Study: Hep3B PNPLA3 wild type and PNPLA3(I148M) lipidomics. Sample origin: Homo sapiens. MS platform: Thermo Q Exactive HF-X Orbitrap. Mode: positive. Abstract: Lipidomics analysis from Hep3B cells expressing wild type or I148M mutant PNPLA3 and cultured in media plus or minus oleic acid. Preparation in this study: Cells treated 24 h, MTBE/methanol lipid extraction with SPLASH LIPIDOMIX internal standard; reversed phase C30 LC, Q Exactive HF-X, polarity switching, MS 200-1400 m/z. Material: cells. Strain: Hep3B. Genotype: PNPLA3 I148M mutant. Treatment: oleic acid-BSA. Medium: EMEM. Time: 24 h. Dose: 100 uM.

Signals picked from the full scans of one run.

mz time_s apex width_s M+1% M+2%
904.8285 1310 1.2e6 77 - -
993.9355 1311 1.9e6 4 53 -
1290.2101 1311 1.2e6 4 114 -
1005.8578 1311 1.0e6 8 - -
1450.3155 1311 7.2e5 4 - -
1034.9115 1312 4.9e6 5 82 -
1931.8213 1312 4.5e6 4 176 -
1897.7433 1312 3.4e6 4 64 -
1272.1533 1312 2.5e6 4 105 -
864.8380 1312 2.2e6 5 60 -
301.2888 1312 2.0e6 10 - -
210.4175 1312 1.5e6 4 - -
210.1946 1312 1.4e6 4 55 -
600.4683 1312 9.7e5 193 - -
628.4995 1312 7.9e5 192 - -
367.3359 1312 6.7e5 5 - -
1036.9251 1313 7.1e6 8 74 -
729.6563 1313 4.3e6 6 73 15
663.4535 1313 4.0e6 48 59 -
767.6094 1313 2.3e6 4 47 -
1995.8517 1313 1.8e6 7 152 -
760.6731 1313 1.7e6 11 - -
1376.2187 1313 1.5e6 5 113 -
1424.3004 1313 1.0e6 5 - -
591.5709 1313 9.8e5 4 - -
702.5387 1313 9.4e5 193 - -
369.2153 1313 6.9e5 4 - -
725.6560 1313 6.3e5 6 - -
1008.8946 1314 4.2e6 5 90 -
1612.4999 1314 1.5e6 4 - -
540.4472 1314 1.3e6 40 - -
726.6910 1314 1.2e6 45 - -
631.5665 1314 1.1e6 8 65 -
802.7063 1314 1.0e6 4 - -
681.4838 1314 9.7e5 15 - -
874.7861 1314 8.5e5 27 - -
1024.9266 1314 7.7e5 7 - -
302.2923 1314 7.6e5 5 - -
527.4347 1314 5.2e5 37 - -
1715.5600 1315 4.4e6 4 128 75
1411.2972 1315 3.9e6 5 99 53
384.3258 1315 1.2e6 23 - -
1281.2192 1315 1.2e6 4 89 -
438.3790 1315 1.0e6 137 - -
644.4946 1315 9.3e5 193 - -
246.9813 1315 8.8e5 4 - -
290.2688 1315 7.9e5 18 - -
1006.8585 1315 6.5e5 12 - -
228.1958 1315 5.6e5 21 - -
384.3473 1315 5.5e5 11 - -
1042.9358 1316 7.7e6 5 79 38
1955.7902 1316 6.4e6 4 108 82
1007.8406 1316 5.4e6 5 71 35
603.5343 1316 5.1e6 5 53 -
1028.9578 1316 3.2e6 4 61 -
977.9047 1316 3.1e6 4 - -
996.0421 1316 2.8e6 4 - -
718.6465 1316 2.7e6 187 56 -
997.0595 1316 2.1e6 4 - -
978.8953 1316 2.0e6 4 - -
659.5986 1316 1.7e6 6 39 -
246.7228 1316 1.4e6 5 - -
246.7304 1316 1.1e6 5 - -
838.8209 1316 9.4e5 4 - -
246.9738 1316 8.9e5 4 - -
302.7926 1316 8.1e5 11 - -
637.6241 1316 7.3e5 191 - -
399.2505 1316 6.6e5 16 - -
659.5136 1316 5.7e5 27 - -
231.0933 1316 5.5e5 111 - -
1929.7734 1316 7.7e6 4 100 71
952.2407 1316 1.8e6 8 - -
969.6657 1316 1.8e6 7 - -
970.6820 1316 1.2e6 7 - -
1385.2838 1316 9.8e5 7 88 -
352.2458 1316 9.4e5 64 - -
240.2260 1316 7.3e5 8 - -
880.8310 1316 6.2e5 11 - -
686.6555 1316 6.2e5 28 - -
681.5954 1316 5.5e5 57 - -
674.6197 1316 5.4e5 19 - -
1016.9207 1317 7.4e6 7 57 25
981.8236 1317 3.5e6 8 81 34
577.5187 1317 3.5e6 5 40 -
1903.7568 1317 3.2e6 4 155 102
1626.5146 1317 1.4e6 5 - -
282.2791 1317 1.1e6 191 - -
717.6134 1317 8.4e5 27 - -
512.3007 1317 8.1e5 25 - -
240.2192 1317 7.2e5 7 - -
672.5258 1317 6.9e5 26 - -
724.5146 1317 6.1e5 19 - -
1309.2492 1318 6.1e6 4 88 50
661.6127 1318 5.6e6 8 49 -
371.3684 1318 4.6e6 4 35 -
670.6506 1318 1.5e6 4 - -
614.4839 1318 1.4e6 228 48 -
931.8519 1318 5.8e5 15 - -
1295.2350 1319 4.3e6 4 105 50
1335.2655 1319 4.2e6 4 115 67
656.6342 1319 1.6e6 4 - -
1974.8698 1319 1.6e6 4 53 -
633.5820 1319 1.6e6 7 48 -
1877.7403 1319 1.4e6 6 124 -
1961.8631 1319 1.3e6 4 - -
551.5035 1319 1.2e6 5 - -
1599.4945 1319 1.1e6 5 104 -
1005.8583 1319 9.5e5 6 - -
1625.5106 1319 8.2e5 7 - -
397.3829 1319 8.1e5 7 - -
1304.2226 1319 7.0e5 4 83 -
1574.4822 1319 5.3e5 5 - -
1326.2001 1319 5.2e5 4 - -
1347.2665 1320 5.1e6 5 106 62
1411.2960 1320 2.6e6 4 - -
684.6121 1320 2.4e6 189 - -
1425.3120 1320 1.5e6 4 - -
565.5666 1320 1.1e6 20 35 -
371.3154 1320 7.9e5 15 - -
247.2419 1320 6.5e5 6 - -
1033.9664 1320 5.9e5 4 - -
1414.3110 1320 5.2e5 5 - -
313.2736 1320 5.2e5 7 - -
229.1951 1320 5.1e5 4 - -
1437.3131 1321 4.7e6 4 105 66
777.6518 1321 4.0e6 4 53 -
667.6134 1321 3.8e6 191 49 -
371.3572 1321 3.2e6 5 - -
1716.5624 1321 2.3e6 4 - -
666.6018 1321 1.9e6 188 - -
605.5492 1321 1.3e6 9 - -
755.6704 1321 9.8e5 4 - -
760.5840 1321 9.5e5 193 51 -
394.3526 1321 8.7e5 28 - -
943.2950 1321 8.4e5 4 63 -
713.6551 1321 8.2e5 27 - -
383.3307 1321 8.1e5 7 - -
1718.5710 1321 6.3e5 4 - -
1028.9144 1321 6.0e5 5 - -
1527.3602 1322 2.9e6 4 135 74
1689.5426 1322 1.6e6 5 116 77
1879.7505 1322 1.2e6 8 44 -
793.6256 1322 1.0e6 4 - -
703.6546 1322 9.6e5 30 - -
935.7725 1322 8.6e5 5 - -
926.5780 1322 8.0e5 6 - -
639.5823 1322 8.0e5 110 - -
746.5632 1322 6.9e5 182 - -
1464.3306 1322 6.9e5 4 - -
408.3685 1322 6.9e5 112 - -
1742.5770 1322 6.4e5 4 - -
1076.9659 1322 5.5e5 4 - -
991.9127 1323 2.6e6 7 74 43
666.6586 1323 2.0e6 189 - -
313.3212 1323 2.0e6 229 - -
570.4577 1323 1.8e6 227 - -
1553.3752 1323 1.6e6 4 - -
700.6071 1323 1.4e6 192 - -
935.9932 1323 8.3e5 4 - -
1851.7249 1323 7.1e5 7 144 -
786.6010 1323 6.6e5 192 - -
916.8701 1323 5.3e5 8 91 -
1064.9577 1324 4.9e6 6 69 32
955.8089 1324 2.4e6 8 70 -
734.6810 1324 1.6e6 5 66 -
760.6958 1324 1.2e6 12 - -
875.7892 1324 5.1e5 11 - -
1038.9414 1324 4.1e6 13 74 -
635.5974 1324 3.0e6 6 51 -
607.5665 1324 2.3e6 5 45 -
579.5351 1324 2.0e6 4 40 -
761.7007 1324 1.1e6 5 - -
803.6685 1324 1.1e6 4 72 -
1826.7129 1324 7.5e5 4 - -
537.5355 1324 7.2e5 191 - -
913.8196 1325 6.2e6 5 69 21
965.8978 1325 2.2e6 5 54 -
929.7921 1325 1.7e6 5 67 -
452.3947 1325 8.1e5 192 - -
575.5035 1325 5.2e5 5 - -
1005.8853 1326 1.2e6 4 81 -
748.6976 1326 1.1e6 4 - -
1050.9437 1326 6.7e5 10 83 -
549.4865 1326 6.7e5 7 - -
1215.0059 1326 6.7e5 4 - -
1283.2347 1326 5.4e5 4 - -
1022.9126 1326 5.2e5 4 64 -
994.9151 1326 5.2e5 5 - -
890.8534 1326 5.2e5 4 68 -
1295.2352 1327 3.3e6 4 92 49
271.1516 1327 1.4e6 15 - -
1024.9261 1327 1.2e6 9 81 -
656.6342 1327 8.8e5 4 42 -
992.8666 1327 7.9e5 4 - -
1056.9509 1327 7.5e5 5 71 -
1301.1923 1327 5.4e5 4 - -
877.8045 1328 1.1e6 33 - -
1030.9372 1328 1.1e6 6 68 -
995.8432 1328 5.9e5 6 58 -
979.8663 1329 2.0e6 7 63 26
